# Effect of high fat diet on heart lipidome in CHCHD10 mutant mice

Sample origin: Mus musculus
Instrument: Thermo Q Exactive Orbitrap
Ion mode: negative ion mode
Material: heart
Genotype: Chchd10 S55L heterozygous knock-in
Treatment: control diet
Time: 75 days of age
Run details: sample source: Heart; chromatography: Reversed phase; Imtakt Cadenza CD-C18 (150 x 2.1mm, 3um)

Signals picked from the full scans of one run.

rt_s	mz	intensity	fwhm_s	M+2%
315	1159.597	6.9e4	5	-
315	625.230	6.8e4	8	-
316	660.253	3.4e5	9	-
316	608.237	1.9e5	9	-
316	486.343	1.7e5	13	-
316	728.240	8.7e4	9	-
316	677.243	8.4e4	10	-
316	733.258	8.2e4	8	-
316	319.228	7.9e4	7	-
316	509.266	5.8e4	5	-
316	709.292	4.9e4	8	-
318	297.243	2.0e5	14	-
318	737.191	5.0e4	12	-
319	606.302	6.2e4	6	-
319	478.294	5.7e4	6	-
320	343.228	2.8e5	7	-
320	241.181	1.5e5	8	-
320	716.280	1.0e5	7	-
320	487.347	8.1e4	6	-
320	1175.650	6.8e4	10	-
320	468.333	6.1e4	6	-
320	777.242	5.9e4	9	-
321	533.288	4.7e5	8	-
321	700.306	4.0e5	9	12
321	1151.650	3.0e5	6	-
321	694.289	2.8e5	8	18
321	649.311	2.4e5	10	-
321	1107.663	2.2e5	9	-
321	710.261	2.1e5	8	103
321	684.289	2.0e5	7	-
321	1100.653	1.8e5	6	-
321	279.233	1.5e5	8	-
321	689.292	1.1e5	5	-
321	778.249	1.0e5	9	-
321	1140.636	9.7e4	5	-
321	1219.638	8.9e4	5	-
321	1135.633	8.0e4	3	-
321	751.264	7.4e4	7	-
321	608.357	6.7e4	5	-
321	678.310	6.5e4	7	-
321	665.379	6.2e4	8	-
321	257.114	6.0e4	29	-
321	651.364	5.7e4	7	-
321	780.249	5.6e4	7	-
322	648.292	3.1e5	7	-
322	1111.598	1.8e5	9	-
322	709.254	1.5e5	8	-
322	844.517	1.4e5	7	-
322	1073.632	7.9e4	6	-
323	557.288	4.1e5	7	-
323	608.320	1.1e5	7	-
323	768.293	9.7e4	8	-
323	604.324	6.6e4	5	-
323	631.336	6.3e4	5	-
323	299.259	5.9e4	6	-
324	1019.611	5.7e5	6	16
324	682.334	1.1e5	8	-
324	1087.598	1.1e5	6	-
324	249.978	9.2e4	49	-
324	291.160	6.4e4	5	-
324	646.207	6.3e4	7	-
326	654.341	3.0e5	7	-
326	1001.564	2.5e5	7	-
326	1025.564	2.5e5	7	-
326	433.236	1.8e5	10	-
326	1047.546	1.1e5	6	-
326	303.233	9.8e4	8	-
326	714.196	6.5e4	6	-
327	585.257	3.8e5	7	-
327	636.254	2.4e5	7	-
327	598.256	1.8e5	7	-
327	630.237	1.7e5	7	-
327	1023.546	1.5e5	6	-
327	620.237	1.3e5	7	-
327	485.268	1.1e5	6	-
327	558.237	1.0e5	7	-
327	596.334	1.0e5	6	-
327	584.238	9.7e4	7	-
327	698.225	8.3e4	9	-
327	652.227	7.6e4	8	-
327	600.203	7.2e4	7	-
327	616.326	6.8e4	7	-
327	648.209	5.5e4	8	-
327	601.230	4.9e4	7	-
328	620.261	7.2e4	6	-
328	518.250	6.2e4	7	-
329	598.308	4.7e5	8	-
329	367.216	1.3e5	7	-
329	407.187	5.4e4	8	-
330	653.302	4.4e5	7	11
331	267.197	9.0e4	7	-
331	639.278	7.8e4	12	-
331	235.926	7.4e4	5	-
333	953.564	1.1e5	6	-
333	574.256	1.0e5	9	-
333	560.238	8.5e4	10	-
333	752.276	7.2e4	8	-
333	1131.591	6.9e4	5	-
333	674.223	6.3e4	8	-
333	460.156	6.0e4	6	-
333	624.208	5.8e4	8	-
333	975.545	5.7e4	6	-
333	608.357	5.1e4	8	-
334	554.302	5.9e5	8	-
334	995.611	5.2e5	7	17
334	1083.663	4.5e5	6	21
334	387.215	3.1e5	7	-
334	561.256	2.5e5	9	-
334	838.561	2.0e5	7	-
334	301.217	2.0e5	7	-
334	649.310	1.7e5	11	-
334	1151.652	1.4e5	6	-
334	612.253	1.4e5	9	-
334	712.261	1.4e5	8	-
334	622.286	1.3e5	8	35
334	762.276	1.1e5	12	-
334	606.236	1.0e5	7	-
334	1063.597	1.0e5	6	-
334	716.280	1.0e5	9	-
334	1045.624	9.1e4	6	-
334	464.150	8.4e4	7	-
334	977.564	8.0e4	8	-
334	1100.653	7.6e4	8	-
334	1073.633	7.1e4	6	-
334	906.549	7.0e4	5	-
334	1090.621	6.5e4	6	-
334	355.205	5.7e4	7	-
334	207.139	5.5e4	34	-
334	751.265	5.2e4	9	-
334	999.545	5.1e4	6	-
335	630.342	2.6e5	7	-
335	415.225	1.5e5	7	-
335	496.269	1.3e5	7	-
335	461.268	1.3e5	7	-
335	701.309	1.2e5	9	-
335	594.282	7.9e4	7	-
335	404.206	7.7e4	6	-
335	583.327	7.1e4	7	-
335	534.237	7.0e4	8	-
335	221.155	5.3e4	27	-
335	690.277	5.3e4	6	-
335	685.293	5.1e4	8	-
336	483.273	3.1e5	6	-
336	411.242	8.9e4	7	-
336	768.294	8.3e4	12	-
336	858.532	7.6e4	8	-
336	552.331	6.7e4	7	-
336	236.105	6.2e4	43	-
336	680.242	5.9e4	7	-
336	784.268	5.3e4	13	-
336	611.272	5.0e4	5	-
337	528.273	3.5e5	8	-
337	526.315	1.7e5	7	-
338	407.188	1.6e5	19	-
338	424.178	1.3e5	20	-
338	567.288	5.7e4	9	-
340	559.305	9.5e4	7	-
340	379.156	5.4e4	33	-
341	658.335	4.2e5	7	8
341	362.237	3.7e5	7	-
341	665.293	1.6e5	8	-
341	580.318	1.4e5	6	-
341	530.325	9.4e4	7	-
341	642.319	9.2e4	7	-
341	674.306	6.2e4	6	-
341	733.280	5.6e4	7	-
341	682.282	5.1e4	6	-
342	682.334	3.4e5	7	8
342	801.985	2.3e5	7	-
342	784.994	1.1e5	7	-
342	623.320	1.1e5	19	-
342	726.322	1.0e5	8	-
342	604.318	1.0e5	7	-
342	750.322	9.0e4	7	-
342	666.320	7.9e4	7	-
342	675.326	5.1e4	6	-
343	606.342	4.6e5	7	16
343	631.337	1.8e5	8	-
343	522.284	1.1e5	12	-
343	554.326	8.3e4	7	-
343	596.238	7.6e4	7	-
343	654.343	6.3e4	7	-
343	699.326	6.1e4	7	-
344	640.363	2.8e5	7	14
344	577.276	2.7e5	9	-
344	337.206	1.1e5	7	-
344	645.264	7.0e4	9	-
344	643.320	5.5e4	13	-
344	953.564	5.1e4	6	-
346	321.244	1.3e5	7	-
346	307.195	1.2e5	7	-
346	594.266	1.1e5	8	-
346	504.274	7.9e4	8	-
346	554.286	7.1e4	6	-
346	629.247	6.8e4	9	-
347	417.211	5.6e4	18	-
348	551.261	4.3e5	7	5
348	568.250	1.5e5	7	-
348	619.248	1.2e5	8	-
348	250.145	9.3e4	11	-
348	593.304	6.4e4	17	-
348	613.232	6.3e4	7	-
348	603.232	5.7e4	8	-
348	541.232	5.1e4	7	-
349	552.331	8.9e4	9	-
349	438.263	5.1e4	7	-
350	388.253	3.6e5	7	-
351	570.282	9.7e4	8	-
353	255.233	1.6e5	7	-
353	444.333	8.3e4	8	-
353	584.254	8.3e4	7	-
353	345.244	7.2e4	7	-
353	243.197	7.0e4	8	-
353	679.262	4.9e4	9	-
354	594.283	5.1e5	7	9
354	611.273	1.9e5	7	-
354	662.271	1.6e5	7	-
354	624.271	7.9e4	7	-
354	610.256	7.3e4	6	-
354	656.253	6.7e4	8	-
354	646.252	6.3e4	7	-
354	724.240	4.9e4	8	-
355	1021.628	6.3e4	6	-
355	670.289	5.7e4	8	-
356	480.310	1.5e5	8	-
356	530.303	1.3e5	8	-
356	535.305	1.3e5	8	-
356	558.325	7.6e4	8	-
356	381.232	7.1e4	8	-
356	624.293	6.1e4	7	-
356	552.310	5.4e4	8	-
357	608.319	4.8e5	8	6
357	473.283	3.1e5	7	7
357	676.306	1.4e5	8	-
357	592.304	1.1e5	7	-
359	464.279	5.9e4	8	-
360	489.278	2.1e5	8	-
360	522.286	1.0e5	8	-
361	281.249	3.5e5	9	-
361	470.349	2.1e5	8	-
361	538.336	9.2e4	7	-
361	684.350	8.2e4	7	-
363	585.305	2.3e5	8	-
363	554.288	1.1e5	8	-
363	409.236	8.2e4	9	-
364	719.313	1.4e5	6	-
364	572.384	7.8e4	6	-
364	754.293	7.0e4	6	-
364	787.299	6.4e4	5	-
364	575.397	6.2e4	7	-
364	782.265	6.0e4	5	-
364	590.380	5.7e4	5	-
364	488.359	5.6e4	6	-
364	786.282	5.6e4	5	-
364	1047.641	5.4e4	5	-
366	556.318	5.5e5	8	-
366	702.321	5.1e5	7	7
366	618.318	4.1e5	6	-
366	696.304	2.4e5	7	-
366	650.308	2.3e5	7	-
366	651.326	2.2e5	8	-
366	1155.682	2.0e5	6	-
366	624.306	1.8e5	5	-
366	686.305	1.3e5	6	-
366	712.277	1.2e5	7	-
366	770.308	1.2e5	7	-
366	718.295	1.1e5	6	-
366	764.292	1.1e5	6	-
366	321.244	8.7e4	6	-
366	711.271	8.2e4	5	-
366	832.279	6.9e4	6	-
366	347.259	6.4e4	7	-
366	1223.670	6.2e4	5	-
366	779.261	5.4e4	5	-
366	680.325	4.9e4	6	-
367	1087.694	4.5e5	6	22
367	714.278	1.2e5	7	-
367	299.259	1.1e5	13	-
367	649.336	6.8e4	5	-
367	1065.995	6.2e4	41	-
368	1129.666	3.9e5	7	31
368	1078.669	1.8e5	8	-
368	1051.650	1.3e5	6	-
368	1198.657	1.3e5	6	-
368	1197.652	1.0e5	8	-
368	1146.653	1.0e5	8	-
369	625.311	2.7e5	12	-
369	1557.012	1.7e5	5	-
369	727.263	8.4e4	6	-
370	624.291	4.6e5	9	-
370	685.254	2.1e5	9	-
370	686.260	2.1e5	9	-
370	738.276	1.7e5	9	-
370	1087.634	1.7e5	8	-
370	580.325	1.5e5	6	-
370	1119.627	1.4e5	7	-
370	1598.983	1.2e5	6	-
370	834.532	1.2e5	9	-
370	1093.622	1.1e5	7	-
370	1191.635	1.1e5	8	-
370	540.655	1.0e5	6	-
370	654.311	1.0e5	9	-
370	640.255	9.8e4	7	-
370	760.267	8.1e4	8	-
370	650.948	6.0e4	12	-
370	435.251	4.9e4	8	-
371	1052.654	4.6e5	7	32
371	1530.993	4.4e5	6	39
371	670.288	4.3e5	9	8
371	584.321	3.0e5	8	-
371	1171.639	3.0e5	7	-
371	1120.637	2.7e5	7	-
371	1025.635	2.7e5	7	75
371	598.288	2.5e5	9	27
371	688.261	2.2e5	9	37
371	1165.620	1.6e5	7	-
371	744.293	1.4e5	12	-
371	523.304	1.4e5	5	-
371	1188.625	1.4e5	8	-
371	1547.986	1.3e5	6	-
371	681.410	1.3e5	8	-
371	1023.641	1.1e5	6	-
371	255.232	1.0e5	6	-
371	1233.608	1.0e5	5	-
371	584.358	9.7e4	7	-
371	539.995	9.6e4	5	-
371	710.244	7.4e4	9	-
373	660.289	2.0e5	12	-
373	692.280	1.6e5	9	-
373	693.294	1.2e5	10	-
373	1239.624	9.9e4	5	-
373	728.276	9.8e4	8	-
373	666.276	9.5e4	6	-
373	1187.614	9.4e4	8	-
373	820.517	7.7e4	5	-
373	806.264	7.3e4	10	-
373	294.179	6.5e4	18	-
373	391.226	5.9e4	7	-
374	626.312	1.2e5	9	-
374	753.242	9.8e4	8	-
374	351.221	7.5e4	6	-
375	1136.710	2.4e5	6	19
375	269.212	1.8e5	8	-
375	739.278	5.7e4	10	-
375	325.275	5.1e4	9	-
376	321.210	7.0e4	5	-
376	1204.697	6.2e4	6	-
377	625.362	2.8e5	9	-
377	657.352	2.3e5	7	-
377	658.370	1.8e5	8	-
377	1013.730	1.8e5	6	-
377	1169.769	1.7e5	7	-
377	1085.712	1.3e5	6	-
377	721.321	1.0e5	7	-
377	777.352	7.5e4	10	-
377	1119.775	6.9e4	5	-
377	711.271	6.5e4	10	-
377	1179.709	6.4e4	7	-
377	463.284	6.3e4	9	-
378	1094.739	5.9e5	7	18
378	563.362	5.5e5	8	28
378	1101.782	4.7e5	7	21
378	709.365	3.8e5	9	-
378	484.331	2.3e5	8	-
378	1162.725	2.2e5	7	-
378	569.355	1.7e5	9	-
378	693.348	1.4e5	7	-
378	631.349	1.3e5	8	-
378	719.317	1.2e5	8	-
378	640.371	1.0e5	8	-
378	714.276	8.0e4	5	-
378	1230.714	7.8e4	6	-
378	1155.681	7.7e4	6	-
378	718.318	6.9e4	6	-
378	770.308	6.5e4	9	-
378	571.377	5.9e4	8	-
378	288.292	5.7e4	5	-
378	437.267	5.4e4	14	-
380	506.325	5.2e5	9	6
380	1006.686	2.3e5	7	14
380	702.321	2.3e5	10	-
380	703.350	1.6e5	9	-
380	606.341	1.1e5	8	-
380	1111.727	1.1e5	6	-
380	725.340	9.9e4	8	-
380	281.248	9.7e4	6	-
380	566.393	9.3e4	8	-
380	566.310	9.2e4	7	-
380	686.304	9.2e4	7	-
380	771.336	9.0e4	8	-
380	497.288	7.4e4	7	-
380	589.374	6.5e4	8	-
380	1074.672	6.2e4	5	-
381	610.336	2.1e5	9	-
381	618.318	2.0e5	10	-
381	548.302	1.9e5	7	-
381	1087.695	1.8e5	8	38
381	584.339	1.5e5	10	-
381	999.642	1.3e5	7	-
381	558.313	9.6e4	5	-
